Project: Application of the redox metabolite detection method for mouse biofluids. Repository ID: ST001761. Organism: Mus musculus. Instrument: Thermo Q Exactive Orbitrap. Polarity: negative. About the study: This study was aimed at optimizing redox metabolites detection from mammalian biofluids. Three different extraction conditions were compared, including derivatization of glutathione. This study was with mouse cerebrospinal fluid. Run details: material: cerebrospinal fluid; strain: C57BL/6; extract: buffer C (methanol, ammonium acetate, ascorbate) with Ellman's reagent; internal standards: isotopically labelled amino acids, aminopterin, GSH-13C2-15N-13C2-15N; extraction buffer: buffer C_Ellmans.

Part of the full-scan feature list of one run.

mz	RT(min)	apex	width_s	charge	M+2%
398.957	13.75	1.0e5	5	-	-
303.975	13.75	1.0e5	8	-	-
133.087	13.75	7.3e4	369	-	-
381.971	13.75	7.2e4	5	-	-
373.040	13.75	7.0e4	5	-	-
592.982	13.75	5.9e4	4	-	-
91.022	13.82	7.8e5	21	-	-
143.108	13.82	5.2e5	30	-	-
128.035	13.82	2.5e5	29	-	-
135.971	13.86	6.8e5	18	-	-
351.058	13.86	3.5e5	4	1	-
115.077	13.86	3.5e5	48	-	-
89.025	13.86	3.1e5	31	-	-
332.063	13.86	1.2e5	11	1	-
319.013	13.86	1.1e5	20	-	-
367.052	13.86	7.5e4	6	-	-
347.026	13.89	1.4e5	21	-	-
442.933	13.89	1.4e5	24	-	-
166.055	13.89	7.4e4	22	-	-
426.938	13.97	2.6e5	4	-	-
570.999	13.97	2.3e5	4	1	-
351.058	13.97	1.8e5	4	-	-
308.981	13.97	1.3e5	4	-	-
332.063	13.97	1.1e5	4	-	-
359.043	13.97	9.4e4	11	-	-
175.033	13.97	9.0e4	6	-	-
394.987	13.97	8.9e4	8	-	-
276.987	13.97	8.6e4	4	-	-
362.994	13.97	7.8e4	4	-	-
258.985	13.97	6.5e4	4	-	-
321.986	13.97	6.4e4	4	-	-
395.000	13.97	5.2e4	6	-	-
135.030	14.00	3.3e5	10	-	-
121.030	14.05	3.0e5	52	-	-
129.020	14.08	3.6e5	47	-	-
135.971	14.10	6.0e5	9	-	-
154.948	14.10	1.5e5	129	-	-
135.030	14.13	3.3e5	47	1	9
145.099	14.13	2.4e5	15	1	-
111.009	14.13	1.8e5	9	-	-
128.036	14.15	2.2e5	32	-	-
153.113	14.15	9.3e4	23	-	-
173.958	14.18	6.2e4	51	-	-
98.025	14.18	5.6e4	386	-	-
121.030	14.25	2.6e5	18	-	-
215.003	14.28	5.7e4	97	-	-
351.058	14.30	1.3e5	3	-	-
332.063	14.30	8.4e4	3	-	-
111.009	14.31	1.9e5	18	-	-
117.019	14.31	1.5e5	12	-	-
229.977	14.31	1.4e5	141	1	-
166.054	14.31	6.7e4	54	-	-
214.000	14.33	6.0e5	123	-	-
100.986	14.33	2.0e5	11	-	-
110.025	14.33	1.5e5	18	-	-
254.982	14.33	6.0e4	15	-	-
90.971	14.36	2.1e5	21	-	-
94.993	14.36	1.1e5	15	-	-
170.010	14.38	1.1e5	148	-	-
91.022	14.41	7.5e5	21	-	-
147.030	14.41	2.1e5	6	1	-
156.943	14.46	1.9e5	57	-	-
91.022	14.51	7.5e5	9	-	-
115.077	14.51	3.0e5	8	-	-
101.025	14.56	1.4e5	136	-	-
129.019	14.58	2.7e5	30	-	-
381.970	14.66	5.9e5	32	1	9
135.971	14.66	5.8e5	51	-	-
80.965	14.66	1.5e5	42	-	-
426.955	14.66	8.5e4	24	1	14
90.972	14.68	2.4e5	84	-	-
76.970	14.68	1.9e5	71	-	-
432.942	14.68	7.6e4	26	-	-
96.977	14.68	6.9e4	23	-	-
397.964	14.73	2.7e5	9	-	-
152.989	14.73	2.2e5	17	-	-
394.944	14.73	8.8e4	8	-	-
168.984	14.73	5.7e4	23	-	-
257.982	14.76	8.7e5	5	-	-
91.022	14.76	7.1e5	8	-	-
790.942	14.76	6.0e5	8	1	-
378.988	14.76	5.1e5	21	1	5
426.938	14.76	3.0e5	9	-	-
259.984	14.76	2.1e5	9	-	-
173.104	14.76	2.1e5	26	-	-
138.986	14.76	1.5e5	12	-	-
444.948	14.76	9.0e4	24	-	-
350.976	14.76	8.7e4	11	1	-
229.987	14.76	8.3e4	9	-	-
259.977	14.76	7.3e4	6	-	-
167.976	14.76	7.1e4	23	-	-
394.931	14.76	5.2e4	11	-	-
398.968	14.76	5.0e4	3	-	-
260.993	14.81	1.4e5	9	-	-
258.985	14.81	9.6e4	8	-	-
276.987	14.81	8.2e4	9	-	-
321.985	14.81	6.2e4	3	-	-
410.989	14.81	5.0e4	21	-	-
183.113	14.83	2.6e5	24	-	-
245.954	14.83	5.4e4	18	-	-
121.030	14.86	2.5e5	26	-	-
143.108	14.91	5.3e5	100	-	-
115.077	14.91	3.2e5	32	-	-
134.048	14.93	5.1e4	87	-	-
140.966	14.96	6.9e4	291	-	-
215.977	14.96	6.0e4	36	-	-
91.022	15.01	8.5e5	6	-	-
147.030	15.03	2.3e5	107	-	-
138.020	15.03	1.7e5	57	-	-
396.972	15.06	1.8e5	9	-	-
389.477	15.06	1.4e5	23	2	-
351.059	15.08	5.2e4	5	-	-
145.015	15.08	1.3e5	50	-	-
332.064	15.08	8.3e4	5	-	-
96.978	15.08	7.4e4	38	-	-
779.964	15.11	7.9e4	36	-	-
180.958	15.13	9.3e4	423	-	-
308.982	15.18	2.0e5	6	-	-
571.000	15.18	1.3e5	6	-	-
152.989	15.19	2.7e5	11	-	-
138.986	15.19	1.7e5	8	-	-
198.990	15.19	1.0e5	44	-	-
110.991	15.19	8.7e4	9	-	-
279.234	15.19	6.1e4	8	-	-
277.996	15.19	5.6e4	7	-	-
364.992	15.21	5.1e5	6	1	10
169.992	15.21	5.1e5	20	-	-
426.939	15.21	4.3e5	6	1	15
260.993	15.21	2.4e5	6	1	16
416.948	15.21	1.7e5	23	-	-
276.988	15.21	1.7e5	6	-	-
229.987	15.21	1.4e5	3	-	-
350.976	15.21	1.2e5	10	-	-
362.994	15.21	1.1e5	5	-	-
321.986	15.21	1.0e5	6	-	-
275.014	15.21	8.6e4	6	-	-
98.743	15.21	6.5e4	8	-	-
456.941	15.21	5.1e4	9	-	-
365.977	15.21	5.0e4	6	-	-
355.043	15.24	5.3e4	18	1	-
396.971	15.26	1.6e5	9	-	-
141.002	15.26	9.7e4	23	-	-
262.908	15.26	8.1e4	257	-	-
91.022	15.29	8.1e5	9	-	-
115.077	15.29	3.2e5	63	-	-
138.020	15.29	2.0e5	44	-	-
176.029	15.31	5.1e5	44	1	-
135.030	15.39	3.7e5	21	-	-
89.025	15.39	3.1e5	15	1	-
128.036	15.39	2.4e5	101	-	-
111.009	15.39	2.0e5	44	-	-
117.019	15.39	1.9e5	258	-	-
91.022	15.41	7.8e5	30	-	-
135.971	15.44	5.5e5	12	-	-
94.993	15.51	1.7e5	68	-	-
332.063	15.51	1.0e5	3	-	-
351.057	15.51	6.5e4	3	-	-
175.017	15.51	5.0e4	5	-	-
129.020	15.54	2.7e5	23	-	-
363.978	15.54	1.3e5	20	1	-
260.993	15.54	7.6e4	11	-	-
394.939	15.54	7.2e4	6	-	-
394.993	15.54	6.0e4	12	-	-
135.030	15.56	3.3e5	9	-	-
154.960	15.56	6.4e4	87	-	-
76.970	15.59	1.7e5	77	-	-
154.948	15.66	1.3e5	92	-	-
166.055	15.74	6.8e4	44	-	-
396.971	15.76	1.2e5	8	-	-
94.993	15.81	1.8e5	20	-	-
135.030	15.84	3.4e5	20	-	-
96.978	15.86	6.8e4	11	-	-
143.108	15.89	4.8e5	56	-	-
135.971	15.94	5.1e5	45	-	-
156.943	15.94	2.1e5	234	-	-
425.971	15.94	8.9e4	18	-	-
80.965	15.96	1.4e5	80	-	-
166.055	15.99	6.6e4	146	-	-
90.971	16.04	2.1e5	59	-	-
94.993	16.04	1.9e5	14	-	-
228.993	16.07	2.5e5	22	-	-
396.971	16.09	6.0e4	8	-	-
401.960	16.09	6.0e4	20	-	-
91.022	16.17	7.5e5	15	-	-
135.030	16.19	3.4e5	14	1	-
89.025	16.19	2.9e5	41	-	-
326.052	16.22	7.5e4	23	1	-
154.948	16.27	1.2e5	50	-	-
91.022	16.37	8.1e5	12	-	-
135.971	16.37	4.6e5	9	-	-
115.077	16.37	3.0e5	21	1	-
89.025	16.37	2.7e5	41	-	-
396.971	16.47	1.0e5	14	-	-
121.030	16.52	2.6e5	54	-	-
332.063	16.52	5.2e4	6	-	-
135.971	16.54	4.4e5	6	-	-
80.965	16.57	1.0e5	6	-	-
91.022	16.62	7.2e5	5	-	-
438.930	16.62	9.0e4	37	-	-
91.022	16.72	8.6e5	5	-	-
305.978	16.74	5.7e4	33	-	-
306.986	16.77	9.3e5	35	1	10
350.976	16.77	6.7e5	35	-	-
259.985	16.77	2.9e5	39	-	-
303.975	16.77	2.8e5	35	-	-
332.063	16.77	7.9e4	3	-	-
591.945	16.77	5.6e4	6	1	-
96.978	16.79	7.3e4	32	-	-
143.108	16.82	4.8e5	14	-	-
258.977	16.82	6.0e4	35	-	-
257.969	16.82	5.7e4	27	-	-
372.958	16.84	8.6e4	30	-	-
394.987	16.84	8.2e4	7	-	-
352.972	16.87	5.6e4	32	-	-
96.970	16.89	5.2e4	142	-	-
91.022	16.92	7.5e5	17	-	-
115.077	16.92	2.7e5	9	-	-
351.980	16.92	9.8e4	32	1	-
394.945	16.92	9.0e4	6	-	-
94.993	17.00	2.9e5	41	-	-
90.971	17.00	2.2e5	125	-	-
76.970	17.00	1.7e5	143	-	-
364.992	17.07	5.9e4	6	-	-
135.971	17.07	4.1e5	6	-	-
332.063	17.07	1.0e5	3	-	-
257.982	17.07	1.0e5	4	1	-
199.983	17.07	6.6e4	65	-	-
147.030	17.10	1.9e5	134	-	-
396.971	17.10	9.4e4	8	-	-
96.978	17.10	6.2e4	26	-	-
135.030	17.12	3.3e5	65	1	-
229.977	17.12	2.8e5	20	1	6
128.036	17.12	2.1e5	42	-	-
143.108	17.15	4.4e5	20	-	-
426.956	17.19	9.4e4	26	-	-
91.022	17.25	7.2e5	11	-	-
135.971	17.32	4.3e5	8	-	-
115.077	17.35	2.7e5	78	-	-
365.994	17.35	1.8e5	27	1	7
80.965	17.37	1.4e5	95	-	-
406.903	17.42	8.8e4	190	-	-
332.063	17.44	6.4e4	3	-	-
135.971	17.45	4.1e5	9	-	-
94.993	17.50	2.8e5	20	-	-
135.971	17.55	3.8e5	8	-	-
332.063	17.55	9.0e4	3	-	-
177.029	17.55	6.4e4	18	-	-
143.108	17.57	4.6e5	18	-	-
135.030	17.57	3.4e5	23	-	-
89.025	17.67	2.8e5	30	-	-
332.063	17.74	1.2e5	3	-	-
364.991	17.74	8.0e4	3	-	-
328.926	17.77	1.6e5	208	-	-
172.971	17.77	1.2e5	189	-	-
250.948	17.80	1.8e5	192	-	-
156.909	17.85	7.4e4	27	-	-
154.948	17.90	1.2e5	98	-	-
128.035	18.00	2.2e5	50	-	-
91.022	18.03	6.7e5	21	-	-
94.993	18.03	3.1e5	21	-	-
260.992	18.17	8.5e4	6	-	-
306.985	18.18	7.8e5	6	1	8
257.981	18.18	2.6e5	7	1	30
364.991	18.18	1.6e5	6	-	-
416.948	18.18	1.0e5	17	-	-
426.937	18.18	9.9e4	7	-	-
332.063	18.18	6.2e4	9	-	-
350.976	18.18	5.2e4	10	-	-
152.989	18.20	6.5e4	15	-	-
135.030	18.25	3.1e5	41	-	-
121.030	18.28	2.4e5	36	1	-
254.919	18.28	1.1e5	198	-	-
354.879	18.30	5.4e4	126	-	-
166.055	18.35	6.0e4	54	-	-
94.993	18.38	3.4e5	18	-	-
314.886	18.38	7.7e4	204	-	-
154.960	18.45	1.0e5	167	-	-
135.030	18.48	2.9e5	11	-	-
91.022	18.55	7.3e5	59	-	-
89.024	18.55	2.7e5	39	-	-
121.030	18.55	2.4e5	103	-	-
143.108	18.60	4.3e5	42	-	-
145.014	18.60	5.6e4	63	-	-
135.971	18.63	3.8e5	23	-	-
94.993	18.68	3.8e5	9	-	-
115.077	18.70	2.7e5	17	-	-
89.025	18.73	2.5e5	15	-	-
100.986	18.73	2.3e5	256	-	-
194.906	18.78	6.0e4	57	-	-
294.912	18.78	5.2e4	69	-	-
115.077	18.86	2.4e5	15	-	-
135.971	18.88	3.3e5	33	-	-
246.930	18.91	9.3e4	51	-	-
194.953	18.91	7.8e4	125	-	-
100.986	18.93	2.6e5	8	-	-
116.929	18.96	7.4e4	60	-	-
140.978	19.01	1.7e5	26	-	-
213.982	19.01	1.2e5	38	-	-
328.880	19.05	7.4e4	40	-	-
434.844	19.06	5.0e4	15	-	-
291.895	19.08	7.6e4	11	-	-
397.860	19.11	5.9e4	12	-	-
344.878	19.13	7.6e4	14	-	-
311.892	19.13	5.8e4	9	-	-
115.077	19.16	2.9e5	84	-	-
135.030	19.16	2.8e5	95	-	-
364.874	19.16	7.4e4	9	-	-
144.976	19.23	2.8e5	9	-	-
950.693	19.26	1.3e5	50	1	-
91.022	19.28	6.9e5	5	-	-
386.881	19.28	5.6e4	12	-	-
845.230	19.33	5.8e4	18	2	-
89.025	19.36	2.5e5	92	-	-
873.718	19.36	5.4e4	33	-	-
91.022	19.41	7.2e5	8	-	-
76.970	19.41	1.3e5	80	-	-
944.028	19.41	8.6e4	48	-	-
719.267	19.41	6.7e4	18	-	-
772.250	19.41	6.1e4	33	-	-
931.698	19.41	6.0e4	45	-	-
792.247	19.41	5.9e4	50	-	-
633.297	19.43	9.9e4	6	-	-
613.803	19.43	9.4e4	42	-	-
228.942	19.43	5.0e4	8	-	-
235.964	19.43	5.0e4	7	-	-
143.108	19.46	4.4e5	97	-	-
791.745	19.46	2.8e5	48	-	-
732.096	19.46	9.5e4	41	-	-
877.714	19.48	2.1e5	47	-	-
613.302	19.48	6.0e4	35	-	-
666.283	19.50	6.3e4	49	-	-
738.761	19.51	3.4e5	50	-	-
908.707	19.51	1.6e5	47	-	-
860.053	19.51	1.5e5	44	-	-
966.017	19.51	8.9e4	21	-	-
99.009	19.51	8.7e4	6	-	-
898.211	19.51	5.8e4	38	-	-
162.967	19.51	5.1e4	6	-	-
117.019	19.53	1.7e5	69	-	-
652.792	19.53	1.4e5	43	1	22
789.409	19.53	1.3e5	44	-	-
686.282	19.53	8.5e4	32	2	-
838.398	19.53	6.5e4	36	-	-
825.232	19.53	5.9e4	48	-	-
91.022	19.56	6.7e5	12	1	-
484.851	19.56	9.0e4	32	-	-
188.931	19.56	5.4e4	8	-	-
162.953	19.56	5.3e4	8	-	-
771.749	19.58	2.7e5	50	1	-
897.710	19.58	2.1e5	47	-	-
187.956	19.58	1.0e5	33	-	-
983.679	19.58	9.9e4	47	-	-
526.829	19.58	7.4e4	33	-	-
100.982	19.58	6.2e4	18	-	-
185.972	19.58	5.5e4	36	-	-
754.423	19.58	5.5e4	9	-	-
82.975	19.58	5.0e4	5	-	-
685.780	19.60	3.5e5	49	-	-
266.929	19.60	9.0e4	50	-	-
559.816	19.61	3.2e5	44	-	-
873.384	19.61	1.4e5	45	-	-
190.944	19.61	1.0e5	36	-	-
683.444	19.61	7.8e4	24	-	-
204.971	19.61	7.6e4	38	-	-
442.866	19.61	5.8e4	29	-	-
825.064	19.61	5.4e4	36	-	-
560.318	19.61	5.0e4	36	-	-
313.918	19.63	6.8e4	30	-	-
232.925	19.64	9.8e4	27	-	-
293.920	19.64	9.2e4	29	-	-
142.983	19.64	6.5e4	36	-	-
739.263	19.64	5.9e4	48	-	-
372.895	19.64	5.9e4	43	-	-
410.961	19.65	1.1e5	51	1	-
546.825	19.66	8.1e5	34	1	-
144.976	19.66	6.3e5	42	-	-
718.765	19.66	5.6e5	50	1	-
272.922	19.66	2.4e5	33	-	-
171.961	19.66	1.8e5	29	-	-
246.943	19.66	1.6e5	36	-	-
453.851	19.66	1.5e5	33	-	-
277.925	19.66	1.5e5	24	-	-
200.958	19.66	1.1e5	47	-	-
202.953	19.66	9.4e4	30	-	-
145.984	19.66	8.6e4	21	-	-
758.760	19.66	8.4e4	53	-	-
134.986	19.66	8.2e4	62	-	-
864.725	19.66	8.2e4	51	-	-
343.897	19.66	8.0e4	18	-	-
237.932	19.66	7.8e4	20	-	-
306.922	19.66	7.4e4	56	-	-
979.349	19.66	5.6e4	26	-	-
270.943	19.66	5.3e4	27	-	-
256.927	19.68	5.5e4	29	-	-
824.730	19.69	8.3e5	47	1	5
91.022	19.69	6.6e5	9	-	-
930.695	19.69	4.9e5	48	-	-
632.796	19.69	3.8e5	50	-	-
665.782	19.69	3.7e5	48	-	-
844.729	19.69	2.4e5	48	-	-
